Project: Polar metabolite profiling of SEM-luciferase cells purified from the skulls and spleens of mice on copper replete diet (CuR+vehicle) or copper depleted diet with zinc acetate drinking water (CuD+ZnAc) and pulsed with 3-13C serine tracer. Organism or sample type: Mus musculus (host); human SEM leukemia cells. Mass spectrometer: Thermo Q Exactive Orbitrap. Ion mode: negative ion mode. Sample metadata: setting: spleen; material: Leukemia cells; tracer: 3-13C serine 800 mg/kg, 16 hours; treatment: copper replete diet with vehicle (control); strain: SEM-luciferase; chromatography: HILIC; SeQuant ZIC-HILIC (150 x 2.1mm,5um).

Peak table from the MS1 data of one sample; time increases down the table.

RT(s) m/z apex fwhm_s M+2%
645 767.252 2.6e5 15 -
645 189.022 1.7e5 8 -
646 536.070 5.4e5 14 -
646 299.042 4.1e5 16 -
646 157.026 3.8e5 17 -
646 281.052 3.0e5 14 -
646 263.042 2.6e5 37 -
646 483.045 2.2e5 7 -
646 335.017 2.0e5 13 -
646 307.049 2.0e5 12 -
647 197.979 1.4e6 38 -
647 351.039 1.0e6 14 -
647 390.038 9.4e5 24 -
647 261.967 8.1e5 15 -
647 153.992 7.7e5 12 -
647 203.104 5.5e5 15 -
647 451.074 5.0e5 23 -
647 539.071 4.6e5 20 -
647 175.017 3.4e5 20 -
647 118.952 3.3e5 23 -
647 82.030 2.2e5 42 -
647 202.036 2.0e5 31 -
647 171.067 1.4e5 5 -
648 197.979 1.6e6 28 -
648 295.886 7.7e5 33 -
648 424.043 5.8e5 12 -
648 163.062 2.5e5 24 -
648 462.062 2.1e5 6 -
649 467.047 2.0e5 9 -
649 348.027 1.9e5 9 -
649 465.090 1.9e5 14 -
650 367.053 1.5e6 31 -
650 157.015 8.5e5 6 -
650 357.048 3.7e5 17 -
650 578.961 2.4e5 20 -
650 164.036 1.9e5 33 -
650 433.064 1.6e5 10 -
650 557.083 1.6e5 7 -
651 343.025 7.6e5 23 -
651 407.064 3.0e5 40 -
651 173.046 2.9e5 78 -
651 495.082 2.6e5 22 -
651 210.983 2.5e5 35 -
651 429.089 2.5e5 7 -
651 243.045 2.4e5 58 -
651 183.030 2.0e5 24 -
653 373.102 4.5e5 14 -
653 241.060 3.4e5 28 -
653 109.041 3.2e5 104 -
653 284.268 2.8e5 57 -
653 115.077 2.2e5 18 -
654 341.074 2.4e6 16 -
654 245.031 1.3e6 16 -
654 173.082 2.5e5 8 -
654 318.096 2.4e5 13 -
654 174.947 2.1e5 52 -
654 207.030 1.9e5 51 -
654 331.073 1.7e5 8 -
654 112.004 1.7e5 22 -
655 335.008 3.4e6 13 -
655 742.073 1.3e6 13 -
655 425.083 1.2e6 13 23
655 309.507 6.9e5 13 -
655 302.021 3.3e5 16 -
655 206.031 2.5e5 14 -
655 620.023 1.6e5 6 -
655 216.929 1.4e5 9 -
656 275.089 1.5e6 12 -
656 334.011 9.8e5 13 -
656 303.017 9.2e5 15 -
656 197.995 8.5e5 8 -
656 319.012 7.5e5 13 -
656 379.090 6.1e5 77 -
656 135.036 3.4e5 15 -
656 291.017 3.1e5 14 -
656 263.022 2.6e5 16 -
656 246.991 2.5e5 7 -
656 128.007 2.5e5 62 -
656 146.018 2.3e5 22 -
656 318.016 2.1e5 7 -
656 327.181 2.0e5 13 -
657 337.023 5.5e5 13 -
657 295.032 4.7e5 16 -
657 172.958 4.3e5 59 -
657 233.031 2.7e5 25 -
657 130.051 2.6e5 74 -
657 189.041 2.2e5 42 -
657 124.004 2.0e5 13 -
657 209.057 1.9e5 10 -
658 349.055 3.5e5 23 -
658 95.014 1.7e5 36 -
660 149.010 1.0e6 13 -
660 157.015 8.6e5 17 -
660 174.013 2.5e5 6 -
660 154.975 2.3e5 13 -
660 361.019 1.9e5 10 -
660 130.999 1.8e5 12 -
660 156.013 1.6e5 7 -
661 303.084 2.3e6 14 -
661 393.009 1.3e6 24 -
661 275.042 9.3e5 24 -
661 155.018 4.9e5 13 -
661 206.968 4.9e5 16 -
661 313.021 4.0e5 17 -
661 580.959 3.7e5 23 -
661 123.902 3.4e5 37 -
661 370.980 2.5e5 10 -
661 231.052 2.5e5 24 -
661 288.132 2.4e5 10 -
661 201.004 2.2e5 20 -
661 399.059 1.6e5 14 -
661 193.062 1.6e5 18 -
662 285.074 6.3e5 14 -
662 213.041 4.4e5 16 -
662 154.051 3.0e5 20 -
662 485.097 2.2e5 12 -
662 129.056 2.1e5 55 -
662 93.035 2.0e5 8 -
662 426.042 1.7e5 17 -
662 304.945 1.6e5 6 -
662 260.126 1.5e5 7 -
662 213.079 1.4e5 9 -
663 285.026 8.1e5 15 -
663 189.504 7.3e5 17 -
663 523.076 5.9e5 21 -
663 377.014 5.2e5 16 -
663 235.046 4.6e5 17 -
663 505.065 3.3e5 32 -
663 395.025 3.0e5 23 -
663 166.976 2.0e5 23 -
663 522.080 1.8e5 14 -
663 219.052 1.5e5 15 -
664 380.017 3.5e6 15 -
664 426.071 1.4e6 22 -
664 288.918 7.3e5 67 -
664 423.995 6.5e5 14 -
664 343.033 4.4e5 15 -
664 143.108 3.3e5 52 -
664 259.047 2.7e5 58 -
664 440.087 2.2e5 13 -
664 151.039 1.9e5 27 -
664 259.055 1.8e5 7 -
664 171.988 1.5e5 14 -
664 199.000 1.4e5 15 -
665 229.977 5.7e5 50 -
665 541.087 4.4e5 35 -
665 232.010 3.7e5 33 -
665 168.981 3.2e5 10 -
665 154.063 2.7e5 20 -
665 186.991 2.5e5 22 -
665 225.041 1.9e5 12 -
665 260.993 1.8e5 15 -
666 322.046 1.5e6 13 -
666 265.057 6.5e5 15 -
666 339.058 4.2e5 40 -
666 335.044 3.5e5 35 -
666 375.039 2.9e5 18 -
666 300.050 2.8e5 16 -
666 513.092 2.8e5 20 -
666 247.047 2.2e5 20 -
666 147.050 2.0e5 27 -
666 241.036 1.9e5 28 -
666 183.007 1.8e5 14 -
666 221.156 1.4e5 9 -
668 88.988 3.5e6 22 -
668 365.038 7.8e5 15 -
668 477.071 5.6e5 17 -
668 425.074 3.8e5 10 -
668 270.992 3.8e5 28 -
668 257.031 2.8e5 21 -
668 295.068 2.6e5 22 -
668 187.025 2.5e5 57 -
668 249.062 2.2e5 17 -
668 158.010 2.0e5 7 -
668 224.057 2.0e5 49 -
668 385.064 1.8e5 23 -
668 194.047 1.8e5 13 -
668 465.090 1.7e5 8 -
668 409.064 1.5e5 16 -
668 483.045 1.5e5 12 -
669 368.057 2.3e5 29 -
669 156.013 2.0e5 22 -
669 187.062 2.0e5 25 -
669 94.030 1.8e5 39 -
670 169.015 3.8e5 28 -
670 640.083 2.6e5 18 -
670 144.997 2.3e5 28 -
670 91.040 1.7e5 18 -
670 124.999 1.6e5 10 -
671 205.036 1.6e6 10 -
671 197.996 1.3e6 42 -
671 279.036 8.8e5 14 -
671 276.988 2.4e5 18 -
671 313.166 1.6e5 28 -
672 127.004 3.0e6 100 -
672 193.036 5.9e5 15 -
672 289.068 4.8e5 9 -
672 441.071 3.5e5 14 -
672 198.060 3.1e5 12 -
672 154.051 2.7e5 6 -
672 396.972 2.6e5 24 -
672 195.030 2.4e5 50 -
672 319.032 2.1e5 10 -
672 273.026 1.9e5 28 -
672 160.026 1.8e5 18 -
672 247.058 1.5e5 8 -
673 312.009 9.0e5 16 -
675 110.991 2.8e6 144 -
675 321.056 2.5e5 16 -
675 143.035 1.8e5 20 -
676 313.005 3.6e6 15 -
676 409.100 1.4e6 24 -
676 393.049 9.3e5 16 -
676 157.015 6.9e5 36 -
676 746.094 6.0e5 16 -
676 643.120 5.0e5 10 -
676 929.303 4.7e5 16 -
676 196.062 2.3e5 59 -
676 164.018 2.1e5 30 -
677 427.055 1.4e6 12 -
677 305.052 8.0e5 20 -
677 390.983 5.2e5 16 -
677 100.988 4.1e5 21 -
677 426.059 3.7e5 8 -
677 281.249 2.4e5 39 -
677 127.052 1.6e5 31 -
678 286.920 1.3e6 70 -
678 391.053 6.9e5 23 -
678 142.981 4.8e5 113 -
678 166.051 2.5e5 62 -
678 235.027 2.3e5 20 -
678 87.020 1.8e5 20 -
678 112.004 1.7e5 10 -
678 306.999 1.6e5 7 -
679 304.997 6.2e5 9 -
679 826.246 6.0e5 12 -
679 365.018 3.9e5 12 -
679 175.033 2.5e5 27 -
679 294.180 2.2e5 55 -
679 236.106 1.6e5 9 -
679 82.679 1.4e5 10 -
680 745.092 1.6e6 14 -
680 306.016 1.4e6 13 -
680 236.024 1.3e6 13 -
680 289.002 1.2e6 17 -
680 263.022 3.7e5 14 -
680 272.010 3.7e5 17 -
680 283.068 2.8e5 9 -
680 321.009 2.8e5 10 -
680 322.972 2.3e5 27 -
680 82.678 1.7e5 12 -
682 148.955 2.1e6 13 -
682 273.007 1.5e6 17 -
682 186.965 9.1e5 13 -
682 200.966 8.1e5 10 -
682 298.918 7.1e5 10 -
682 254.982 6.4e5 17 -
682 197.911 4.8e5 10 -
682 221.939 4.2e5 12 -
682 233.012 3.6e5 13 -
682 155.035 3.5e5 16 -
682 766.071 2.9e5 13 -
682 263.005 2.9e5 21 -
682 208.948 2.0e5 10 -
682 266.024 1.9e5 14 -
682 131.999 1.5e5 9 -
683 110.970 1.2e6 13 -
683 209.977 5.8e5 16 -
683 132.995 5.2e5 15 -
683 204.980 5.1e5 8 -
683 245.012 4.4e5 15 -
683 288.005 3.5e5 14 -
683 128.968 2.7e5 10 -
683 617.956 2.0e5 14 -
683 241.218 1.5e5 17 -
684 210.973 2.3e6 15 -
684 175.019 3.8e5 10 -
684 277.145 1.8e5 7 -
685 96.960 3.0e6 17 -
685 265.021 1.7e6 21 -
685 281.016 7.3e5 22 -
685 202.942 5.2e5 10 -
685 175.018 3.5e5 29 -
685 89.011 2.3e5 14 -
685 291.017 2.2e5 12 -
685 366.971 1.7e5 10 -
685 172.971 1.7e5 13 -
685 243.473 1.6e5 10 -
686 588.077 4.1e6 14 7
686 465.984 1.1e6 14 -
686 201.041 1.0e6 15 -
686 270.940 5.7e5 16 -
686 88.985 5.4e5 15 -
686 287.954 3.4e5 16 -
686 826.413 2.4e5 17 -
686 261.007 2.4e5 12 -
686 200.998 2.0e5 9 -
686 290.947 1.9e5 9 -
687 293.535 1.3e6 13 -
687 288.950 1.3e6 16 -
687 201.136 4.6e5 23 -
687 154.006 3.9e5 6 -
687 256.971 2.9e5 12 -
687 318.096 2.5e5 19 -
687 198.955 2.3e5 5 -
687 208.938 2.0e5 13 -
687 123.995 1.9e5 19 -
687 259.055 1.8e5 14 -
687 291.009 1.6e5 14 -
688 215.057 8.4e5 19 -
688 303.037 7.7e5 28 -
688 203.020 4.3e5 13 -
688 91.022 3.1e5 80 -
688 991.695 3.0e5 20 -
688 261.062 2.7e5 7 -
688 386.017 2.7e5 14 -
688 423.079 1.9e5 10 -
688 331.073 1.6e5 9 -
688 211.973 1.6e5 7 -
688 238.977 1.5e5 15 -
688 167.035 1.4e5 12 -
690 335.063 4.2e5 34 -
690 148.965 3.0e5 10 -
690 171.030 2.7e5 58 -
690 264.957 2.1e5 9 -
690 521.060 1.9e5 17 -
690 365.055 1.6e5 14 -
690 241.036 1.6e5 12 -
690 298.157 1.5e5 13 -
690 110.036 1.5e5 10 -
691 78.959 2.4e6 17 -
691 197.997 1.6e6 14 -
691 633.131 1.0e6 12 -
691 306.067 8.6e5 9 -
691 116.983 4.5e5 47 -
691 304.062 3.3e5 22 -
691 251.078 2.5e5 12 -
691 273.026 1.9e5 8 -
691 343.008 1.6e5 8 -
692 306.570 6.8e5 12 -
692 377.014 4.5e5 13 -
692 334.958 3.3e5 9 -
692 825.911 2.5e5 13 -
692 231.051 2.2e5 23 -
692 231.015 2.2e5 19 -
692 154.948 1.9e5 15 -
692 187.062 1.9e5 8 -
692 112.004 1.7e5 6 -
692 272.090 1.6e5 10 -
693 408.048 1.5e6 28 -
693 562.950 1.4e6 8 -
693 359.003 6.1e5 14 -
693 138.971 5.4e5 13 -
693 763.103 2.5e5 13 -
693 229.036 1.6e5 8 -
694 709.117 1.9e6 10 22
694 153.991 1.0e6 21 -
694 205.000 6.9e5 15 -
694 246.062 5.2e5 12 -
694 275.089 4.5e5 15 -
694 425.095 2.1e5 16 -
694 541.086 2.0e5 13 -
694 164.036 2.0e5 21 -
694 276.988 1.9e5 14 -
695 264.943 2.6e6 8 -
695 492.934 2.0e6 20 13
695 118.942 1.9e6 13 -
695 98.956 1.4e6 14 -
695 383.999 9.1e5 8 -
695 176.927 5.5e5 6 -
695 228.052 2.9e5 9 -
695 113.036 2.5e5 22 -
695 154.981 2.4e5 8 -
695 399.060 2.0e5 22 -
695 712.119 1.9e5 7 -
697 762.101 8.3e5 13 -
697 272.993 4.7e5 9 -
697 101.036 1.6e5 19 -
698 186.005 1.9e6 15 -
698 380.545 1.8e6 15 -
698 216.910 8.5e5 10 -
698 141.020 7.1e5 16 -
698 503.056 5.6e5 7 -
698 269.040 2.0e5 7 -
698 94.993 2.0e5 22 -
698 366.989 1.5e5 9 -
699 247.058 1.9e6 12 -
699 261.073 1.7e6 13 -
699 275.019 8.4e5 13 -
699 142.015 8.4e5 17 -
699 229.047 6.0e5 15 -
699 313.983 4.3e5 9 -
699 196.924 4.1e5 15 -
699 126.028 2.9e5 13 -
699 304.983 2.6e5 12 -
699 425.040 2.4e5 12 -
699 97.960 2.3e5 9 -
700 194.928 3.6e6 16 -
700 416.029 6.5e5 13 -
700 463.005 4.6e5 17 -
